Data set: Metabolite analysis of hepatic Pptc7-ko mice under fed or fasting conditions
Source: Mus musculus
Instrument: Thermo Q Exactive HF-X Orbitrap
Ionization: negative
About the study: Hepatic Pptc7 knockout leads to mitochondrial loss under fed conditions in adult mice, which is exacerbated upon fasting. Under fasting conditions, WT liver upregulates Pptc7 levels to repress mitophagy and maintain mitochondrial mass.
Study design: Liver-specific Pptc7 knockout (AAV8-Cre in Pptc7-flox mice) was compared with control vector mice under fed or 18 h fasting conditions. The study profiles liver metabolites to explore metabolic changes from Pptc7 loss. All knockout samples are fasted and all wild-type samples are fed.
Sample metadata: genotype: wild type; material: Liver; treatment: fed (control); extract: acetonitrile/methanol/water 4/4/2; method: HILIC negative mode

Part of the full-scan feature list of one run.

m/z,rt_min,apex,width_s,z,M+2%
119.975,1.74,3.4e6,9,-,-
514.505,1.75,7.9e5,10,-,-
503.269,1.77,1.7e6,9,1,-
489.283,1.77,8.7e5,7,-,-
407.281,1.77,5.1e6,9,1,-
91.029,1.77,1.1e6,5,-,-
149.904,1.77,6.7e5,23,-,-
377.091,1.78,8.9e5,16,-,-
206.959,1.78,8.1e5,17,-,-
123.901,1.80,4.8e6,11,-,-
337.039,1.80,4.3e6,7,1,-
84.950,1.80,3.8e6,3,-,-
172.007,1.80,9.0e5,5,-,-
286.042,1.80,6.6e5,36,-,-
515.034,1.81,1.8e6,3,-,-
157.962,1.82,1.7e6,6,-,-
79.956,1.82,1.5e6,10,-,-
80.964,1.83,1.6e6,8,-,-
241.941,1.83,6.9e5,6,-,-
554.316,1.84,1.0e6,15,1,-
528.264,1.84,2.4e6,27,-,-
547.294,1.84,1.3e6,19,1,-
598.293,1.84,9.3e5,20,-,-
119.975,1.86,3.6e6,7,-,-
72.992,1.86,2.4e6,10,-,-
100.003,1.86,7.2e5,10,-,-
135.970,1.87,3.5e6,11,-,-
91.029,1.87,1.1e6,3,-,-
94.980,1.88,4.6e6,15,-,-
84.950,1.88,3.9e6,5,-,-
367.086,1.89,2.1e6,8,1,-
165.055,1.89,8.5e5,16,-,-
133.050,1.89,7.8e5,13,-,-
131.071,1.90,4.5e6,9,-,-
517.162,1.90,1.0e6,9,-,-
85.003,1.91,2.4e6,31,-,-
93.009,1.91,1.3e6,52,-,-
94.980,1.91,4.9e6,5,-,-
287.994,1.91,8.7e5,10,-,-
126.904,1.91,7.8e5,5,-,-
99.925,1.91,6.9e5,16,-,-
752.188,1.91,6.7e5,20,-,-
511.431,1.92,9.8e5,10,-,-
678.292,1.92,8.0e5,22,-,-
612.261,1.92,7.5e5,24,-,-
515.034,1.93,4.2e6,6,1,-
513.523,1.93,4.2e6,6,1,-
143.071,1.93,9.9e5,15,-,-
515.512,1.93,6.8e5,8,-,-
102.027,1.93,6.6e5,11,-,-
145.050,1.93,6.5e5,9,-,-
514.064,1.95,2.4e6,7,1,-
180.033,1.95,1.5e6,12,-,-
131.034,1.96,3.0e6,20,-,-
122.032,1.96,7.6e5,9,-,-
128.568,1.96,6.5e5,5,-,-
131.071,1.97,4.6e6,9,1,-
119.975,1.97,3.8e6,2,-,-
500.269,1.97,2.8e6,8,1,-
124.007,1.97,2.8e6,25,-,-
514.495,1.97,2.7e6,18,1,-
84.950,2.00,4.2e6,11,-,-
514.508,2.00,1.6e6,8,-,-
487.306,2.00,1.5e6,7,1,-
151.060,2.01,2.2e6,14,-,-
116.025,2.01,1.6e6,21,-,-
385.224,2.01,1.4e6,10,-,-
119.975,2.02,3.7e6,15,-,-
137.986,2.02,2.6e6,23,-,-
78.918,2.03,6.9e5,12,-,-
240.160,2.04,6.4e5,14,-,-
885.551,2.05,4.8e6,17,-,-
530.280,2.05,4.5e6,27,-,-
208.065,2.05,4.3e6,16,1,-
513.529,2.05,2.8e6,5,-,-
555.272,2.05,2.1e6,10,1,-
599.320,2.05,1.9e6,37,1,-
197.042,2.05,1.1e6,22,-,-
887.560,2.05,1.1e6,18,1,-
335.223,2.05,7.2e5,4,-,-
692.222,2.05,6.4e5,21,-,-
209.045,2.06,7.4e5,36,-,-
80.916,2.06,7.3e5,20,-,-
501.322,2.06,1.5e6,13,-,-
135.970,2.07,3.3e6,10,-,-
87.008,2.07,1.8e6,21,-,-
171.102,2.08,9.7e5,16,-,-
254.176,2.08,9.2e5,9,-,-
150.001,2.09,7.9e5,13,-,-
517.151,2.10,8.5e5,2,-,-
511.441,2.10,7.6e5,3,-,-
256.192,2.11,7.2e5,12,-,-
188.035,2.12,6.8e5,9,-,-
94.980,2.14,5.4e6,26,-,-
129.055,2.14,4.9e6,15,-,-
471.313,2.14,2.2e6,7,1,-
501.252,2.14,1.6e6,7,1,-
514.080,2.14,1.6e6,4,1,-
579.231,2.14,1.5e6,7,1,-
531.282,2.14,1.3e6,22,-,-
487.269,2.14,9.9e5,7,1,-
672.361,2.14,9.5e5,7,-,-
503.269,2.16,2.6e6,11,1,-
886.555,2.16,2.6e6,21,-,-
224.022,2.16,1.1e6,9,-,-
515.053,2.16,7.8e5,4,-,-
544.294,2.16,7.8e5,18,-,-
770.199,2.16,7.1e5,27,-,-
87.008,2.17,3.1e6,11,-,-
85.003,2.17,2.1e6,5,-,-
387.203,2.17,1.9e6,19,-,-
226.145,2.17,1.2e6,13,-,-
857.520,2.17,1.0e6,12,1,-
742.540,2.17,8.5e5,22,-,-
647.343,2.17,8.4e5,20,-,-
118.926,2.17,7.7e5,18,-,-
363.218,2.17,6.6e5,16,-,-
571.289,2.18,8.0e5,35,-,-
76.969,2.18,7.3e5,20,-,-
117.928,2.19,2.8e6,27,-,-
135.970,2.20,3.5e6,5,-,-
361.202,2.21,2.7e6,11,1,-
408.284,2.21,1.4e6,15,-,-
379.213,2.21,1.3e6,15,1,-
194.905,2.21,8.1e5,11,-,-
393.265,2.21,7.6e5,8,-,-
140.009,2.21,1.4e6,3,-,-
724.988,2.21,9.0e5,4,-,-
192.066,2.21,6.5e5,6,-,-
284.268,2.22,3.6e6,38,-,-
202.108,2.22,9.8e5,14,-,-
210.931,2.22,9.0e5,15,-,-
197.031,2.22,7.1e5,13,-,-
143.107,2.22,6.9e5,8,-,-
206.082,2.23,5.2e6,12,-,-
199.170,2.23,2.5e6,43,1,-
470.829,2.23,1.7e6,15,-,-
111.008,2.23,1.7e6,21,-,-
788.524,2.23,1.2e6,18,1,-
200.129,2.23,1.0e6,6,-,-
113.024,2.23,9.9e5,24,-,-
196.065,2.23,6.8e5,9,-,-
236.093,2.23,6.7e5,11,-,-
84.950,2.24,4.2e6,14,-,-
204.066,2.24,3.4e6,11,1,-
142.998,2.24,2.9e6,30,-,-
173.009,2.24,2.7e6,47,-,-
352.858,2.24,2.7e6,11,1,23
274.880,2.24,2.4e6,14,-,-
294.942,2.24,2.0e6,13,-,-
112.987,2.24,1.7e6,19,-,-
714.510,2.24,1.6e6,24,-,-
267.109,2.24,1.6e6,7,-,-
275.930,2.24,1.5e6,9,-,-
71.013,2.24,1.5e6,24,-,-
101.060,2.24,1.4e6,15,-,-
412.825,2.24,1.3e6,11,1,-
139.006,2.24,1.2e6,6,-,-
723.479,2.24,1.2e6,8,2,-
145.013,2.24,1.2e6,22,-,-
281.089,2.24,1.1e6,8,-,-
386.949,2.24,1.1e6,12,-,-
177.022,2.24,1.0e6,7,-,-
157.123,2.24,9.1e5,12,-,-
810.530,2.24,8.7e5,43,-,-
208.072,2.24,8.5e5,20,-,-
137.035,2.24,8.2e5,17,-,-
288.620,2.24,7.8e5,5,-,-
85.029,2.24,7.5e5,18,-,-
581.245,2.24,7.3e5,13,-,-
253.217,2.24,6.8e5,44,-,-
762.509,2.25,5.3e6,27,1,-
398.132,2.25,5.1e6,10,1,-
482.011,2.25,4.0e6,8,1,10
305.000,2.25,3.2e6,9,1,-
129.019,2.25,3.0e6,45,-,-
293.945,2.25,2.8e6,11,1,-
430.835,2.25,2.7e6,9,1,19
512.838,2.25,2.4e6,18,1,-
392.851,2.25,2.3e6,19,1,-
326.057,2.25,2.2e6,11,1,-
351.221,2.25,2.1e6,11,-,-
349.202,2.25,1.9e6,20,1,-
533.187,2.25,1.8e6,8,-,-
452.817,2.25,1.7e6,19,1,31
295.888,2.25,1.5e6,8,-,-
379.252,2.25,1.4e6,13,-,-
214.914,2.25,1.3e6,7,-,-
115.039,2.25,1.2e6,7,-,-
313.898,2.25,1.1e6,13,-,-
541.979,2.25,9.2e5,6,-,-
365.233,2.25,8.8e5,13,-,-
268.156,2.25,8.4e5,8,-,-
508.814,2.25,8.4e5,8,-,-
129.091,2.25,7.9e5,6,-,-
130.086,2.25,7.7e5,21,-,-
186.113,2.25,7.5e5,8,-,-
440.106,2.25,7.4e5,13,-,-
632.771,2.25,7.4e5,15,-,-
522.330,2.25,7.3e5,22,-,-
